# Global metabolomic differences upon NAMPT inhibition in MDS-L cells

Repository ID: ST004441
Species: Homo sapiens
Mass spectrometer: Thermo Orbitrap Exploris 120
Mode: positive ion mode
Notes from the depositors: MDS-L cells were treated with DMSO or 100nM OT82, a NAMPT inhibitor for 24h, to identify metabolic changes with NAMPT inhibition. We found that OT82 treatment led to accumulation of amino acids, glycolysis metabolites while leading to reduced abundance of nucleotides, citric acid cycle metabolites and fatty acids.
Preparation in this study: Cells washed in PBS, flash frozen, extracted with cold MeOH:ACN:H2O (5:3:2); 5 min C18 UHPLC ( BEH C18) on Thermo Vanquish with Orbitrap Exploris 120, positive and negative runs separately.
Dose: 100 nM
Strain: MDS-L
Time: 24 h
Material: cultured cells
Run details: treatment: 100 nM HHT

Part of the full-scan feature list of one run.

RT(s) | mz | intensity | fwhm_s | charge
179 | 716.553 | 4.6e4 | 2 | 1
179 | 524.452 | 3.9e4 | 4 | 1
179 | 457.350 | 3.9e5 | 4 | 1
179 | 480.426 | 5.2e4 | 4 | 1
179 | 721.508 | 3.5e4 | 2 | -
179 | 87.092 | 2.0e5 | 2 | -
179 | 111.020 | 1.5e5 | 10 | -
179 | 111.092 | 7.9e4 | 1 | -
179 | 153.113 | 5.9e4 | 2 | -
179 | 70.065 | 3.5e4 | 4 | -
179 | 138.103 | 3.2e4 | 2 | -
179 | 101.108 | 2.9e4 | 2 | -
180 | 413.324 | 3.8e5 | 4 | 1
180 | 408.369 | 1.7e5 | 5 | 1
180 | 672.526 | 6.7e4 | 2 | 1
180 | 110.522 | 5.0e4 | 7 | -
180 | 436.400 | 1.7e5 | 5 | 1
180 | 677.481 | 5.5e4 | 2 | 1
180 | 391.342 | 3.3e4 | 4 | -
180 | 369.298 | 3.7e5 | 4 | 1
180 | 392.374 | 2.3e5 | 4 | 1
181 | 633.455 | 6.6e4 | 2 | 1
181 | 325.271 | 1.1e5 | 3 | 1
181 | 628.500 | 1.1e5 | 2 | 1
181 | 97.076 | 7.9e4 | 6 | -
181 | 364.342 | 6.7e4 | 5 | -
181 | 113.071 | 3.6e5 | 2 | -
181 | 85.076 | 3.5e5 | 2 | -
181 | 99.055 | 3.4e5 | 2 | -
181 | 83.061 | 2.9e5 | 2 | -
181 | 128.118 | 1.3e5 | 3 | -
181 | 589.429 | 8.9e4 | 2 | 1
181 | 95.061 | 5.4e4 | 2 | -
182 | 584.474 | 1.2e5 | 2 | 1
182 | 111.092 | 7.5e4 | 2 | -
183 | 540.447 | 1.3e5 | 2 | -
183 | 545.403 | 1.1e5 | 2 | 1
183 | 99.055 | 1.9e5 | 1 | -
183 | 145.170 | 1.5e5 | 25 | -
183 | 700.314 | 8.3e4 | 2 | 1
183 | 659.288 | 8.2e4 | 2 | 1
183 | 682.364 | 6.2e4 | 2 | 1
184 | 80.037 | 2.7e5 | 80 | -
185 | 408.309 | 2.4e5 | 2 | 1
185 | 103.956 | 7.7e4 | 6 | -
185 | 226.180 | 5.4e4 | 3 | -
185 | 376.319 | 5.0e4 | 2 | 1
186 | 431.385 | 1.0e5 | 2 | 1
186 | 111.020 | 1.2e5 | 3 | -
187 | 83.061 | 4.0e5 | 1 | 1
187 | 111.092 | 9.9e4 | 3 | -
187 | 153.113 | 8.6e4 | 2 | -
187 | 110.071 | 8.6e4 | 2 | -
187 | 97.076 | 7.7e4 | 3 | -
187 | 95.061 | 6.8e4 | 2 | -
187 | 107.061 | 6.6e4 | 1 | -
187 | 96.068 | 6.2e4 | 3 | -
187 | 136.087 | 4.3e4 | 4 | -
187 | 101.035 | 4.2e4 | 4 | -
187 | 149.082 | 4.0e4 | 1 | -
187 | 121.064 | 3.3e4 | 2 | -
187 | 110.522 | 3.2e4 | 1 | -
187 | 135.079 | 3.1e4 | 2 | -
187 | 101.108 | 3.1e4 | 3 | -
187 | 123.079 | 1.6e5 | 2 | -
187 | 140.082 | 1.5e5 | 3 | -
187 | 163.098 | 1.2e5 | 1 | -
187 | 179.093 | 6.1e4 | 1 | -
187 | 176.106 | 4.6e4 | 2 | -
187 | 161.082 | 3.5e4 | 3 | -
187 | 151.098 | 3.3e4 | 3 | -
187 | 202.109 | 3.2e4 | 2 | -
187 | 148.087 | 3.0e4 | 3 | -
187 | 160.074 | 2.9e4 | 2 | -
187 | 87.092 | 2.4e5 | 3 | -
187 | 155.129 | 4.7e4 | 4 | -
188 | 98.071 | 1.0e5 | 3 | -
188 | 169.145 | 3.3e4 | 4 | -
189 | 111.020 | 1.1e5 | 25 | -
189 | 408.309 | 1.2e5 | 2 | -
189 | 228.196 | 6.1e4 | 2 | -
189 | 431.384 | 6.0e4 | 2 | -
189 | 250.178 | 4.4e4 | 29 | -
189 | 226.180 | 3.2e4 | 3 | -
190 | 103.956 | 7.8e4 | 2 | -
190 | 110.522 | 3.7e4 | 3 | -
191 | 99.055 | 4.0e5 | 2 | 1
191 | 83.061 | 3.3e5 | 2 | -
191 | 123.079 | 1.3e5 | 2 | -
191 | 111.092 | 8.8e4 | 1 | -
191 | 97.076 | 8.0e4 | 2 | -
191 | 95.061 | 6.0e4 | 2 | -
193 | 103.956 | 7.7e4 | 5 | -
193 | 87.092 | 2.8e5 | 2 | -
193 | 112.087 | 9.4e4 | 2 | -
193 | 153.113 | 6.9e4 | 2 | -
195 | 83.061 | 4.2e5 | 1 | -
195 | 163.098 | 1.8e5 | 1 | -
195 | 111.092 | 1.2e5 | 1 | -
195 | 97.076 | 1.1e5 | 4 | -
195 | 122.071 | 9.0e4 | 1 | -
195 | 113.107 | 8.5e4 | 4 | -
195 | 107.061 | 8.1e4 | 1 | -
195 | 95.061 | 8.0e4 | 1 | -
195 | 179.093 | 5.2e4 | 1 | -
195 | 70.065 | 4.6e4 | 3 | -
195 | 148.087 | 4.5e4 | 1 | -
195 | 161.082 | 4.2e4 | 2 | -
195 | 160.074 | 3.5e4 | 1 | -
195 | 202.109 | 3.4e4 | 2 | -
195 | 135.079 | 3.3e4 | 3 | -
195 | 120.056 | 3.1e4 | 1 | -
195 | 110.522 | 2.8e4 | 2 | -
196 | 103.956 | 8.1e4 | 2 | -
197 | 633.151 | 4.7e5 | 2 | 1
197 | 656.227 | 1.9e5 | 2 | 1
197 | 628.195 | 1.1e5 | 2 | 1
197 | 649.125 | 7.9e4 | 2 | 1
197 | 99.055 | 4.0e5 | 1 | -
197 | 83.061 | 3.2e5 | 1 | -
197 | 111.092 | 8.9e4 | 1 | -
198 | 515.392 | 3.1e4 | 2 | -
198 | 110.522 | 3.0e4 | 3 | -
198 | 160.074 | 3.1e4 | 3 | -
199 | 87.092 | 4.4e5 | 1 | -
199 | 83.061 | 3.8e5 | 1 | -
199 | 128.118 | 3.6e5 | 1 | -
199 | 126.103 | 2.1e5 | 3 | -
199 | 111.092 | 1.7e5 | 1 | -
199 | 97.076 | 1.4e5 | 2 | -
199 | 163.098 | 1.4e5 | 3 | -
199 | 112.087 | 1.3e5 | 2 | -
199 | 113.107 | 1.3e5 | 1 | -
199 | 140.082 | 1.3e5 | 5 | -
199 | 153.113 | 9.9e4 | 3 | -
199 | 99.092 | 8.3e4 | 2 | -
199 | 110.071 | 8.0e4 | 4 | -
199 | 122.071 | 7.3e4 | 1 | -
199 | 114.103 | 7.0e4 | 2 | -
199 | 155.129 | 6.5e4 | 3 | -
199 | 167.129 | 6.0e4 | 3 | -
199 | 101.108 | 5.8e4 | 2 | -
199 | 136.087 | 5.4e4 | 4 | -
199 | 140.118 | 5.1e4 | 3 | -
199 | 169.145 | 4.6e4 | 4 | -
199 | 125.107 | 4.5e4 | 3 | -
199 | 152.118 | 4.5e4 | 3 | -
199 | 138.103 | 4.4e4 | 6 | -
199 | 154.134 | 4.0e4 | 4 | -
199 | 84.081 | 3.9e4 | 2 | -
199 | 142.134 | 3.5e4 | 3 | -
199 | 101.035 | 3.3e4 | 5 | -
199 | 131.082 | 2.7e4 | 5 | -
199 | 179.093 | 5.7e4 | 3 | -
199 | 471.366 | 3.7e4 | 2 | 1
199 | 181.145 | 2.9e4 | 5 | -
201 | 427.340 | 3.2e4 | 3 | 1
202 | 698.500 | 6.2e4 | 4 | 1
202 | 110.522 | 3.6e4 | 2 | -
202 | 163.098 | 1.2e5 | 1 | -
202 | 111.092 | 1.0e5 | 3 | -
202 | 97.076 | 9.0e4 | 2 | -
202 | 179.093 | 4.9e4 | 1 | -
202 | 149.082 | 4.1e4 | 2 | -
202 | 161.082 | 3.6e4 | 1 | -
202 | 383.313 | 3.0e4 | 3 | -
202 | 160.074 | 2.7e4 | 1 | -
202 | 83.061 | 4.0e5 | 1 | 1
202 | 123.079 | 1.9e5 | 1 | -
202 | 112.087 | 8.2e4 | 5 | -
202 | 122.071 | 6.7e4 | 1 | -
202 | 96.068 | 6.5e4 | 1 | -
202 | 176.106 | 4.3e4 | 1 | -
202 | 101.035 | 3.4e4 | 1 | -
202 | 151.098 | 3.0e4 | 1 | -
204 | 493.852 | 2.9e4 | 2 | 2
204 | 107.061 | 7.8e4 | 1 | -
205 | 145.986 | 1.8e5 | 39 | -
206 | 110.522 | 3.1e4 | 4 | -
207 | 726.531 | 6.4e4 | 6 | -
207 | 694.400 | 7.9e4 | 3 | 1
207 | 99.055 | 4.2e5 | 2 | -
207 | 83.061 | 3.3e5 | 1 | -
207 | 638.338 | 2.4e5 | 2 | 1
207 | 684.319 | 1.1e5 | 3 | 1
207 | 659.267 | 5.7e4 | 3 | 1
207 | 87.092 | 1.8e5 | 3 | -
207 | 621.311 | 1.3e5 | 2 | 1
208 | 711.280 | 2.7e4 | 2 | -
209 | 110.522 | 2.9e4 | 3 | -
210 | 560.502 | 5.5e4 | 11 | 1
210 | 101.035 | 3.7e4 | 5 | -
210 | 142.134 | 3.1e4 | 2 | -
210 | 83.061 | 4.1e5 | 1 | 1
210 | 87.092 | 3.3e5 | 1 | -
210 | 123.079 | 1.6e5 | 1 | -
210 | 126.103 | 1.5e5 | 1 | -
210 | 163.098 | 1.5e5 | 1 | -
210 | 111.092 | 1.2e5 | 1 | -
210 | 112.087 | 1.2e5 | 1 | -
